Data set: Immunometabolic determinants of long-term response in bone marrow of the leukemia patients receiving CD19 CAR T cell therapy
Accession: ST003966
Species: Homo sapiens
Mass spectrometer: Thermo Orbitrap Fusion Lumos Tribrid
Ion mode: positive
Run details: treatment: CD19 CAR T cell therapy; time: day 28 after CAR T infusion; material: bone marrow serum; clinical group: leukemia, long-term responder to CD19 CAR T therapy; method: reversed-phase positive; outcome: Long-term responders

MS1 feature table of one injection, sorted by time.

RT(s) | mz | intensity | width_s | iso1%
453 | 805.435 | 1.6e6 | 3 | -
453 | 332.243 | 1.5e6 | 4 | -
453 | 331.206 | 1.4e6 | 2 | -
453 | 1105.592 | 1.1e6 | 4 | 303
453 | 311.165 | 9.3e5 | 22 | -
453 | 1252.896 | 2.3e6 | 4 | -
453 | 1169.434 | 2.2e6 | 3 | 144
453 | 1170.188 | 1.9e6 | 2 | -
453 | 1183.688 | 1.5e6 | 3 | -
453 | 1052.171 | 1.5e6 | 2 | -
453 | 1252.754 | 1.4e6 | 3 | -
453 | 942.754 | 1.2e6 | 2 | -
453 | 1183.568 | 1.0e6 | 4 | -
453 | 130.966 | 9.2e5 | 18 | -
454 | 1079.734 | 4.3e6 | 2 | 243
454 | 1388.800 | 4.3e6 | 3 | -
454 | 1205.947 | 3.4e6 | 3 | -
454 | 1387.940 | 3.2e6 | 2 | 126
454 | 972.063 | 3.1e6 | 2 | -
454 | 1214.450 | 3.1e6 | 3 | -
454 | 1205.821 | 2.7e6 | 2 | 101
454 | 972.163 | 2.4e6 | 3 | -
454 | 972.263 | 2.4e6 | 3 | -
454 | 1072.177 | 2.2e6 | 2 | -
454 | 1183.437 | 1.8e6 | 4 | -
454 | 1079.624 | 1.7e6 | 2 | -
454 | 1206.574 | 1.6e6 | 3 | -
454 | 1072.066 | 1.5e6 | 3 | -
454 | 972.364 | 1.3e6 | 2 | -
454 | 1072.287 | 1.3e6 | 4 | -
454 | 1039.723 | 1.3e6 | 2 | 139
454 | 1183.311 | 1.0e6 | 4 | 98
454 | 1072.402 | 7.8e5 | 4 | 154
454 | 576.396 | 6.1e5 | 4 | -
455 | 1388.085 | 5.1e6 | 3 | 33
455 | 178.287 | 3.1e6 | 3 | -
455 | 1206.073 | 2.6e6 | 3 | -
455 | 1080.626 | 2.4e6 | 2 | -
455 | 972.465 | 2.0e6 | 3 | -
455 | 1205.696 | 1.4e6 | 3 | 232
455 | 972.564 | 1.4e6 | 3 | -
456 | 464.192 | 3.4e6 | 2 | -
456 | 195.138 | 7.3e5 | 23 | -
456 | 217.105 | 7.0e5 | 14 | -
458 | 295.152 | 6.4e5 | 5 | -
460 | 331.217 | 1.2e6 | 2 | -
460 | 167.013 | 7.2e5 | 15 | -
461 | 458.333 | 7.7e5 | 5 | -
461 | 278.139 | 8.1e5 | 5 | -
461 | 100.510 | 7.0e5 | 29 | -
461 | 115.964 | 6.1e5 | 15 | -
463 | 502.359 | 7.0e5 | 6 | -
465 | 1276.777 | 8.5e5 | 2 | -
466 | 1280.630 | 1.4e6 | 3 | -
466 | 271.172 | 1.3e6 | 24 | -
466 | 546.385 | 1.0e6 | 6 | -
466 | 1268.627 | 8.7e5 | 2 | -
466 | 169.086 | 7.8e5 | 16 | -
467 | 1486.238 | 2.7e6 | 2 | 235
467 | 1273.776 | 1.8e6 | 3 | -
467 | 1120.177 | 1.3e6 | 3 | -
467 | 1486.069 | 1.1e6 | 2 | 355
467 | 1280.491 | 1.0e6 | 3 | -
467 | 590.412 | 9.7e5 | 5 | -
467 | 1280.776 | 8.5e5 | 2 | -
467 | 1120.797 | 7.9e5 | 3 | -
467 | 1264.194 | 6.9e5 | 5 | -
467 | 102.034 | 6.8e5 | 69 | -
467 | 1113.426 | 6.7e5 | 2 | -
467 | 1280.346 | 1.3e6 | 2 | -
467 | 269.157 | 1.3e6 | 22 | -
467 | 123.080 | 1.1e6 | 25 | -
467 | 112.018 | 7.2e5 | 16 | -
468 | 318.191 | 1.1e6 | 7 | -
468 | 323.147 | 8.2e5 | 10 | -
468 | 1173.016 | 4.6e6 | 3 | -
468 | 1172.873 | 4.4e6 | 2 | -
468 | 1172.730 | 2.9e6 | 3 | -
468 | 1026.515 | 2.4e6 | 3 | -
468 | 1368.521 | 2.3e6 | 2 | -
468 | 1368.674 | 1.6e6 | 2 | -
468 | 1173.587 | 1.2e6 | 2 | -
468 | 1026.140 | 1.1e6 | 2 | 135
469 | 1173.160 | 3.4e6 | 2 | -
469 | 1173.302 | 2.5e6 | 2 | -
469 | 1026.264 | 2.4e6 | 2 | 67
469 | 1368.365 | 2.0e6 | 3 | -
469 | 246.243 | 4.9e6 | 2 | -
469 | 255.178 | 1.1e6 | 21 | -
469 | 139.988 | 1.0e6 | 25 | -
469 | 634.438 | 9.0e5 | 3 | -
469 | 523.359 | 7.8e5 | 9 | -
470 | 981.726 | 4.9e6 | 4 | -
470 | 1104.440 | 3.7e6 | 2 | -
470 | 981.614 | 2.7e6 | 2 | -
470 | 1104.315 | 2.7e6 | 4 | -
470 | 1104.567 | 2.2e6 | 2 | -
470 | 883.554 | 1.3e6 | 2 | -
471 | 1104.189 | 3.4e6 | 8 | -
471 | 981.501 | 2.0e6 | 2 | 150
